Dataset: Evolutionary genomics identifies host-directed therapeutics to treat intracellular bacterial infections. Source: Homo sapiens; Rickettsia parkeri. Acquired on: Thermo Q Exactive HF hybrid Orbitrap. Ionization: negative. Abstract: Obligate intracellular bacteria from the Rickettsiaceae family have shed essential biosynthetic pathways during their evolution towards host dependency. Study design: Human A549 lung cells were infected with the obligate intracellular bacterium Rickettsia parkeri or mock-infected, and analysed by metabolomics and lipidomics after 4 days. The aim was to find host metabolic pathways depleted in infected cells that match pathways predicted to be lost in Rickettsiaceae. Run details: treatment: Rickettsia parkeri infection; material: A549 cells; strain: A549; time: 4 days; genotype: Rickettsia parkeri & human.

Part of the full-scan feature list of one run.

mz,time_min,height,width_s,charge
168.8869,1.96,1.2e6,33,-
212.8846,1.96,9.4e5,32,-
359.0780,1.96,8.2e5,6,1
122.8939,1.96,5.6e5,26,-
170.8840,1.96,4.1e5,27,-
282.8410,1.96,4.0e5,19,-
247.8922,1.96,3.7e5,27,-
241.9668,1.96,3.5e5,15,-
241.8271,1.96,3.2e5,5,-
153.8684,1.96,2.8e5,8,-
213.9166,1.96,2.7e5,30,-
167.9793,1.96,2.5e5,9,-
219.0873,1.96,2.3e5,6,-
124.8910,1.96,1.7e5,19,-
234.8557,1.96,1.5e5,26,-
256.8220,1.96,1.1e5,11,-
333.8995,1.96,1.1e5,20,-
219.8453,1.96,1.1e5,16,-
284.8379,1.96,3.2e5,18,-
166.0508,1.96,3.0e5,19,-
232.8587,1.96,2.3e5,29,-
316.9092,1.96,2.0e5,12,-
90.9873,1.97,2.2e5,13,-
343.0913,1.98,1.5e5,7,-
311.8571,1.98,1.5e5,20,-
186.8975,1.99,3.0e5,27,-
181.8374,1.99,2.2e5,21,-
217.8775,1.99,1.1e5,15,-
131.0348,2.00,1.4e5,3,-
241.8338,2.00,2.3e5,4,-
179.8403,2.00,2.2e5,20,-
103.9199,2.03,5.5e5,6,-
132.8678,2.03,4.3e5,69,-
201.0768,2.03,1.6e5,8,-
182.0458,2.03,2.3e5,5,-
101.0607,2.03,2.2e5,5,-
307.8891,2.03,2.1e5,5,-
91.0202,2.03,2.0e5,4,-
269.9155,2.03,1.1e5,3,-
178.8339,2.03,1.0e5,22,-
231.9433,2.04,1.1e6,25,-
226.8240,2.04,7.7e5,24,-
305.8923,2.04,2.0e5,6,-
146.9324,2.04,1.2e5,19,-
246.9273,2.04,1.2e5,25,-
193.8154,2.05,3.1e5,19,-
124.8910,2.07,1.5e5,9,-
316.9211,2.07,5.3e5,22,-
215.8806,2.07,3.6e5,31,-
220.8344,2.07,2.0e5,23,-
241.8875,2.09,2.2e5,29,-
201.8020,2.10,5.7e5,40,-
309.8601,2.10,4.3e5,23,-
241.9645,2.10,2.3e5,3,-
90.9879,2.10,2.3e5,3,-
401.8990,2.10,2.0e5,20,-
265.9121,2.10,1.8e5,30,-
136.8630,2.10,1.4e5,56,-
213.8831,2.10,1.3e5,18,-
214.9350,2.10,1.0e5,2,-
103.9200,2.11,5.2e5,5,-
216.8831,2.11,1.2e5,12,-
244.8967,2.12,2.4e5,30,-
332.8953,2.14,1.0e5,24,-
276.8677,2.15,6.6e5,12,-
134.8946,2.15,5.9e5,23,-
336.8791,2.15,3.6e5,10,-
60.4751,2.15,3.4e5,30,-
162.9398,2.15,3.3e5,33,-
153.8685,2.15,2.9e5,31,-
249.9216,2.15,2.6e5,24,-
278.8648,2.15,2.1e5,18,-
303.8868,2.15,1.4e5,9,-
144.0665,2.15,1.4e5,6,-
240.9021,2.16,1.3e6,23,-
304.0786,2.16,4.5e5,7,1
60.4761,2.16,2.6e5,30,-
149.9126,2.16,2.5e5,22,-
136.8915,2.16,1.9e5,18,-
245.9028,2.16,1.3e5,27,-
155.8655,2.16,2.2e5,19,-
438.0265,2.16,1.7e5,17,-
63.9925,2.17,4.7e5,32,-
122.8940,2.17,3.4e5,10,-
148.9700,2.17,1.5e5,23,-
214.9352,2.17,1.0e5,2,-
259.8776,2.18,1.7e5,12,-
176.8368,2.18,1.3e5,16,-
202.9289,2.18,1.0e5,15,-
204.9319,2.19,1.5e5,28,-
286.8966,2.19,1.1e5,12,-
62.9853,2.19,3.0e5,14,-
247.8534,2.20,1.4e5,15,-
146.9986,2.20,1.3e5,7,-
161.9135,2.21,7.1e5,22,-
241.9106,2.21,2.2e5,15,-
159.8867,2.21,1.1e5,14,-
253.8429,2.23,2.0e5,21,-
180.0335,2.23,5.1e5,9,1
355.9705,2.23,1.9e5,10,-
265.0111,2.23,1.6e5,11,-
292.0244,2.23,1.6e5,10,-
136.8915,2.24,1.7e5,7,-
90.9886,2.24,1.6e5,2,-
213.8892,2.26,1.2e5,5,-
241.8267,2.27,1.5e5,3,-
214.8203,2.27,1.1e5,5,-
91.0050,2.28,1.7e5,2,-
91.0198,2.30,2.4e5,4,-
87.0088,2.31,5.0e5,52,-
131.0349,2.31,3.4e5,14,-
87.0451,2.31,2.0e5,15,-
143.8650,2.31,1.7e5,5,-
114.0196,2.31,1.7e5,25,-
353.9701,2.31,1.5e5,7,-
185.8655,2.32,1.7e5,9,-
255.9897,2.32,1.1e5,8,-
297.8692,2.32,1.0e5,11,-
255.8222,2.34,1.1e6,11,-
257.8192,2.34,1.1e6,11,-
141.8679,2.34,2.3e5,8,-
144.0665,2.34,1.6e5,8,-
326.9512,2.34,1.2e5,7,-
171.0121,2.35,7.2e5,9,1
259.0370,2.35,1.6e5,7,-
174.0160,2.35,1.1e5,7,-
316.0584,2.37,1.8e5,7,-
119.9469,2.37,2.6e5,10,-
90.9885,2.37,1.6e5,4,-
146.9385,2.39,6.6e5,70,-
197.0931,2.39,3.3e5,22,1
299.8661,2.39,1.1e5,8,-
196.8113,2.40,1.1e5,19,-
174.1008,2.40,1.1e5,10,-
188.9331,2.41,1.1e5,32,-
221.9028,2.41,1.3e5,17,-
269.0546,2.42,1.9e5,11,-
158.0822,2.44,3.4e5,11,-
289.0395,2.44,1.5e5,10,-
112.0233,2.44,1.2e5,12,-
299.8292,2.45,1.0e5,9,-
129.0557,2.46,1.2e6,6,-
90.9875,2.46,2.5e5,9,-
128.0175,2.46,1.3e6,11,-
103.0401,2.46,7.3e5,16,-
172.0074,2.46,3.0e5,11,-
187.0611,2.46,2.8e5,7,-
268.0602,2.46,2.0e5,14,-
180.8996,2.46,1.7e5,19,-
102.9487,2.46,1.4e5,33,-
133.0119,2.48,1.7e5,3,-
94.9950,2.49,4.5e5,20,-
183.0341,2.49,2.4e5,5,-
188.0386,2.49,1.6e5,14,-
132.0154,2.50,1.5e5,2,-
183.0398,2.50,1.4e5,3,-
192.9287,2.50,1.3e5,33,-
90.9885,2.51,1.7e5,2,-
183.0727,2.51,1.4e5,9,-
354.0524,2.56,1.7e5,25,-
112.9632,2.56,1.1e5,9,-
104.0208,2.56,7.5e5,4,-
92.9280,2.56,1.2e5,12,-
124.9818,2.56,1.1e5,11,-
131.0349,2.57,7.6e5,2,-
227.0893,2.57,5.7e5,12,-
202.1085,2.57,4.2e5,17,-
380.1311,2.57,1.2e5,27,-
133.0120,2.58,5.8e5,5,-
132.0156,2.58,3.0e5,5,-
91.0193,2.58,2.2e5,6,-
226.0929,2.58,1.7e5,9,-
219.0100,2.58,1.7e5,13,-
113.0071,2.58,1.1e5,9,-
176.0228,2.58,1.7e5,8,-
220.0645,2.58,1.2e5,7,-
142.9907,2.59,1.2e5,6,-
342.0878,2.60,2.2e5,9,-
200.0558,2.61,3.4e5,15,-
248.0246,2.61,3.2e5,7,-
197.0567,2.61,2.2e5,10,-
177.0190,2.61,2.1e5,8,-
126.9358,2.61,1.7e5,13,-
104.0208,2.61,1.0e6,3,-
249.0210,2.61,3.1e5,7,-
218.0663,2.61,2.8e5,14,-
246.0613,2.61,1.9e5,8,-
61.0101,2.63,1.5e5,16,-
140.9938,2.65,3.9e5,41,-
174.0163,2.65,1.2e5,5,-
113.0243,2.65,1.0e5,12,-
150.0262,2.65,3.5e5,10,-
183.1292,2.65,3.1e5,4,-
179.0144,2.65,2.7e5,41,-
91.0201,2.65,2.1e5,5,-
113.0083,2.65,1.1e5,7,-
353.0490,2.69,7.0e5,47,-
267.0576,2.69,4.4e5,16,-
87.0451,2.69,3.5e5,7,-
242.0470,2.69,3.5e5,32,-
319.9897,2.69,2.6e5,31,-
174.0168,2.69,1.6e5,10,-
227.0131,2.69,1.4e5,12,-
336.8981,2.70,9.1e5,11,-
298.9243,2.70,1.3e5,11,-
439.0218,2.71,1.2e5,11,-
150.0261,2.72,2.2e5,2,-
334.9011,2.73,1.1e6,11,-
229.0288,2.73,8.9e5,11,-
147.0662,2.73,6.2e5,9,1
338.8948,2.73,3.3e5,12,-
127.0012,2.73,2.3e5,38,-
182.0459,2.73,1.5e5,10,-
349.1263,2.73,1.4e5,11,-
256.9817,2.73,1.4e5,15,-
101.9337,2.73,1.1e5,44,-
144.9917,2.73,7.0e5,116,-
280.0838,2.73,4.8e5,19,-
299.9321,2.73,3.0e5,14,-
301.9291,2.73,2.1e5,11,-
223.0202,2.73,1.4e5,17,-
232.0179,2.73,1.3e5,28,-
393.9195,2.73,1.1e5,10,-
174.1005,2.76,1.7e5,9,-
113.0071,2.76,1.2e5,14,-
206.0493,2.78,1.3e5,12,-
159.9391,2.78,1.1e5,50,-
204.0539,2.78,1.1e6,13,-
175.0626,2.78,8.7e5,21,-
161.0432,2.78,6.0e5,13,-
203.0576,2.78,3.0e5,13,-
226.9948,2.78,2.8e5,86,-
189.0383,2.78,2.8e5,12,-
241.0105,2.78,2.6e5,42,-
210.0360,2.78,2.5e5,10,-
220.0633,2.78,1.7e5,21,-
113.9889,2.78,1.7e5,61,-
112.9633,2.78,1.3e5,29,-
235.0801,2.78,1.2e5,10,-
117.0000,2.78,1.2e5,19,-
292.0680,2.78,1.2e5,12,-
119.0320,2.78,1.1e5,8,-
190.0768,2.79,9.3e5,8,1
145.0313,2.79,6.8e5,11,-
176.0551,2.79,5.7e5,19,-
279.0874,2.79,3.3e5,14,-
273.0168,2.79,1.9e5,26,-
239.0208,2.79,1.8e5,11,-
248.0610,2.79,1.7e5,14,-
158.8466,2.79,1.4e5,30,-
155.0019,2.79,1.4e5,12,-
183.0668,2.79,1.4e5,11,-
345.9209,2.80,9.6e5,22,-
173.0455,2.80,3.0e5,12,-
259.0010,2.80,2.8e5,60,-
209.0041,2.80,2.7e5,38,-
177.0767,2.80,2.6e5,6,-
82.9542,2.80,2.0e5,20,-
117.0363,2.80,1.9e5,8,-
157.0505,2.80,1.9e5,11,-
91.0204,2.80,1.9e5,12,-
207.0457,2.80,1.8e5,13,-
144.0349,2.80,1.6e5,12,-
305.0835,2.80,1.5e5,10,-
174.1032,2.80,1.4e5,7,-
278.0910,2.80,1.4e5,8,-
344.9271,2.80,1.3e5,15,-
261.0766,2.80,1.3e5,11,-
300.9212,2.80,1.3e5,3,-
304.0873,2.80,1.1e5,7,-
290.1102,2.80,1.0e5,8,-
112.9646,2.80,1.0e5,7,-
249.0574,2.80,1.7e5,15,-
174.0174,2.81,1.4e5,5,-
217.0700,2.82,1.6e5,13,-
188.0419,2.82,1.6e5,10,-
183.0356,2.84,6.9e5,2,-
343.9239,2.84,1.1e6,21,-
160.9354,2.84,3.9e5,59,-
176.9979,2.84,3.5e5,47,-
358.1491,2.84,3.4e5,18,1
183.0723,2.84,3.3e5,2,-
160.0470,2.84,2.9e5,13,-
232.0489,2.84,2.1e5,15,-
323.0136,2.84,1.8e5,27,-
329.1906,2.84,1.3e5,15,-
346.9241,2.84,1.3e5,18,-
128.9968,2.84,1.3e5,61,-
191.0137,2.84,1.3e5,27,-
297.0752,2.84,1.2e5,14,-
305.0231,2.84,1.1e5,22,-
104.0208,2.85,1.1e6,14,-
347.9179,2.85,3.0e5,21,-
183.0668,2.86,1.5e5,4,-
104.0208,2.87,1.2e6,3,-
183.1297,2.88,7.3e5,7,-
221.0560,2.88,5.3e5,16,-
132.0156,2.88,3.8e5,8,-
87.0087,2.88,3.5e5,6,-
233.0453,2.88,2.2e5,17,-
246.0779,2.88,1.9e5,14,-
308.9550,2.88,1.6e5,20,1
139.9974,2.89,1.8e5,42,-
183.0746,2.90,3.5e5,8,-
310.9521,2.90,1.1e5,21,-
389.1541,2.91,4.9e5,11,-
151.0226,2.92,1.0e6,11,-
218.0307,2.92,4.5e5,20,-
87.0087,2.92,3.5e5,3,-
128.0352,2.92,2.0e5,40,-
366.1657,2.92,1.1e5,10,-
289.1068,2.93,9.6e5,12,-
133.0120,2.93,8.0e5,26,-
145.0505,2.93,5.6e5,20,-
203.0212,2.93,5.5e5,20,-
132.0156,2.93,4.2e5,2,-
236.0784,2.93,3.7e5,10,-
323.0772,2.93,2.0e5,13,-
184.0796,2.93,1.8e5,9,-
296.0962,2.93,1.5e5,8,-
271.0963,2.94,5.9e5,12,1
251.0697,2.94,5.8e5,17,-
288.1104,2.94,4.8e5,12,-
270.0999,2.94,3.5e5,10,-
217.0345,2.94,2.0e5,18,-
178.0181,2.94,1.9e5,44,-
301.9816,2.94,1.8e5,10,-
263.0344,2.94,1.4e5,12,-
467.0967,2.94,1.0e5,10,-
112.9641,2.94,1.0e5,6,-
209.0786,2.95,2.0e5,11,-
227.0893,2.96,1.2e6,11,1
415.1706,2.96,2.9e5,18,-
329.0131,2.96,2.7e5,15,-
219.0273,2.96,2.6e5,15,-
283.0079,2.96,1.5e5,12,-
297.0924,2.96,1.3e5,12,-
349.0736,2.96,1.2e5,10,-
159.0083,2.96,4.6e5,22,-
241.0410,2.96,4.0e5,17,-
226.0929,2.96,3.1e5,10,-
130.0171,2.96,1.5e5,17,-
243.0379,2.96,1.5e5,14,-
187.0612,2.96,1.3e5,10,-
135.9874,2.96,1.3e5,25,-
185.0890,2.96,1.2e5,5,-
359.1161,2.96,1.2e5,7,-
339.0083,2.96,1.1e5,20,-
183.1263,2.97,7.6e5,7,-
132.0156,2.98,4.5e5,3,-
183.0393,2.98,4.5e5,6,-
183.0669,2.98,1.8e5,7,-
145.9235,2.98,1.2e5,69,-
248.0246,2.99,4.8e5,17,-
158.0120,2.99,3.6e5,18,-
184.0799,2.99,1.6e5,2,-
358.1128,3.00,6.3e5,13,-
249.0210,3.00,5.0e5,16,-
338.8584,3.00,2.3e5,20,-
202.0192,3.00,1.2e5,14,-
203.0154,3.00,1.1e5,15,-
150.0262,3.00,5.4e5,20,-
380.0947,3.01,1.6e5,12,-
151.0226,3.02,9.8e5,2,-
183.1298,3.02,4.9e5,2,-
280.0475,3.02,2.5e5,15,-
89.0052,3.02,8.2e5,31,-
132.0156,3.02,4.1e5,12,-
262.0377,3.02,2.6e5,17,-
103.0245,3.02,1.8e5,23,-
220.0295,3.02,1.3e5,22,-
128.0352,3.03,2.8e5,28,-
132.9234,3.03,1.4e5,66,-
177.0189,3.04,2.9e5,18,-
246.0253,3.04,1.8e5,14,-
131.0135,3.04,1.7e5,20,-
279.0512,3.04,1.6e5,12,-
204.9423,3.04,1.1e5,28,-
200.0194,3.05,2.9e5,13,1
140.9860,3.06,1.7e5,5,-
115.9206,3.07,1.3e6,2,-
190.0543,3.07,1.3e6,10,-
336.8616,3.07,6.3e5,32,-
61.0101,3.07,1.7e5,29,-
261.0414,3.07,1.3e5,18,-
174.9641,3.07,1.1e5,24,-
299.8958,3.07,2.0e5,22,-
88.0088,3.07,1.9e5,27,-
319.9533,3.07,1.6e5,16,-
349.0536,3.07,1.5e5,11,-
221.0259,3.07,1.3e5,15,-
144.0665,3.07,1.3e5,18,-
183.0930,3.07,1.1e5,3,-
406.1113,3.08,1.0e5,13,-
247.0283,3.09,1.7e5,16,-
334.8647,3.10,6.3e5,33,-
115.0400,3.10,5.2e5,20,1
134.0142,3.10,3.4e5,25,-
130.0331,3.10,2.8e5,18,-
242.0104,3.10,2.8e5,18,-
